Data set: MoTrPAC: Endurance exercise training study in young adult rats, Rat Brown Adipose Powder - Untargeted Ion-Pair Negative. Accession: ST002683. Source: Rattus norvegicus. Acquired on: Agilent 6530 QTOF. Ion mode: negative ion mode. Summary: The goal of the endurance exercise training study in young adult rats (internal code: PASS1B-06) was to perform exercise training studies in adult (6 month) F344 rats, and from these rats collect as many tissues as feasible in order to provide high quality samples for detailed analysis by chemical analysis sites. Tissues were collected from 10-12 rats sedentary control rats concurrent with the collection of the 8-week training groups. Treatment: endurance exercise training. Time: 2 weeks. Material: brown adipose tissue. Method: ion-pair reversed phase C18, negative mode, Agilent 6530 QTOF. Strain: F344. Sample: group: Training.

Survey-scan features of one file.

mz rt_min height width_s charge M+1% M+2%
229.012 6.53 6.5e3 7 - - -
171.027 6.53 5.9e3 8 - - -
306.952 6.53 3.8e3 6 - - -
132.924 6.53 3.6e3 13 - - -
328.939 6.53 2.6e3 7 - - -
453.004 6.53 2.5e3 7 - - -
463.011 6.53 2.4e3 6 - - -
368.971 6.53 2.3e3 12 - - -
388.956 6.55 4.1e3 9 - - -
282.958 6.55 3.6e3 12 - - -
340.994 6.55 3.5e3 11 - - -
236.971 6.55 3.5e3 17 - - -
311.015 6.55 3.3e3 6 - - -
349.055 6.55 3.0e3 4 - - -
393.018 6.55 2.7e3 9 - - -
440.952 6.55 2.4e3 10 - - -
276.941 6.56 6.1e3 11 - - -
489.042 6.56 5.5e3 8 1 25 -
387.010 6.56 3.9e3 6 - - -
408.992 6.56 3.6e3 8 - - -
490.994 6.56 3.6e3 10 - - -
579.072 6.56 3.4e3 6 - - -
266.958 6.56 2.7e3 15 - - -
469.007 6.56 2.6e3 13 - - -
460.983 6.56 2.4e3 8 - - -
436.942 6.56 2.4e3 13 - - -
506.961 6.56 2.2e3 10 - - -
242.964 6.56 2.0e3 9 - - -
316.980 6.58 6.6e3 17 - - -
571.044 6.58 5.9e3 6 - - -
563.017 6.58 4.9e3 6 - - -
200.955 6.58 4.5e3 8 - - -
476.957 6.58 4.3e3 10 - - -
555.083 6.58 3.3e3 6 - - -
318.977 6.58 3.0e3 13 - - -
669.018 6.58 2.9e3 5 - - -
236.948 6.58 2.7e3 11 - - -
191.020 6.58 2.6e3 16 - - -
377.056 6.58 2.6e3 6 - - -
691.002 6.58 2.2e3 7 - - -
475.020 6.58 2.1e3 9 - - -
404.974 6.58 2.1e3 15 - - -
378.981 6.60 1.1e4 10 1 11 -
341.025 6.60 8.6e3 13 - - -
547.055 6.60 7.3e3 6 - - -
281.005 6.60 7.3e3 8 - - -
660.994 6.60 7.1e3 6 - - -
801.062 6.60 5.8e3 6 - - -
639.010 6.60 5.7e3 8 - - -
823.046 6.60 4.7e3 5 - - -
438.994 6.60 4.3e3 11 - - -
364.968 6.60 4.2e3 7 - - -
190.974 6.60 4.0e3 8 - - -
807.082 6.60 3.8e3 6 - - -
921.020 6.60 3.6e3 6 - - -
363.012 6.60 3.6e3 8 - - -
758.969 6.60 3.5e3 8 - - -
645.028 6.60 3.2e3 5 - - -
943.004 6.60 3.2e3 5 - - -
829.064 6.60 2.9e3 4 - - -
557.003 6.60 2.8e3 7 - - -
667.013 6.60 2.6e3 6 - - -
831.075 6.60 2.4e3 5 - - -
394.958 6.60 2.4e3 11 - - -
283.068 6.61 1.1e4 6 - - -
356.998 6.61 9.6e3 10 - - -
543.096 6.61 6.5e3 6 1 25 -
583.060 6.61 3.6e3 6 - - -
780.953 6.61 3.3e3 7 - - -
196.895 6.61 3.1e3 12 - - -
682.977 6.61 2.4e3 6 - - -
927.039 6.61 2.3e3 5 - - -
599.032 6.61 2.2e3 6 - - -
1040.985 6.61 2.1e3 4 - - -
429.154 6.63 8.0e3 6 - - -
407.172 6.63 6.2e3 5 1 24 42
379.044 6.63 4.8e3 7 - - -
501.061 6.63 4.5e3 6 - - -
399.026 6.63 4.2e3 8 - - -
505.140 6.63 3.9e3 6 - - -
605.052 6.63 3.8e3 4 - - -
431.149 6.63 3.7e3 4 - - -
498.939 6.63 3.6e3 9 - - -
421.012 6.63 3.5e3 6 - - -
116.051 6.63 3.5e3 5 - - -
301.055 6.63 3.2e3 6 - - -
491.115 6.63 2.7e3 5 - - -
445.010 6.63 2.6e3 10 - - -
725.010 6.63 2.6e3 4 - - -
825.104 6.63 2.5e3 4 - - -
430.043 6.63 2.5e3 4 - - -
507.075 6.63 2.4e3 6 - - -
767.104 6.63 2.3e3 5 - - -
225.065 6.63 2.2e3 5 - - -
589.078 6.63 2.2e3 4 - - -
905.040 6.63 2.2e3 4 - - -
515.104 6.63 2.1e3 5 - - -
130.945 6.65 9.0e3 13 - - -
141.017 6.65 7.3e3 13 - - -
323.042 6.65 7.2e3 5 - - -
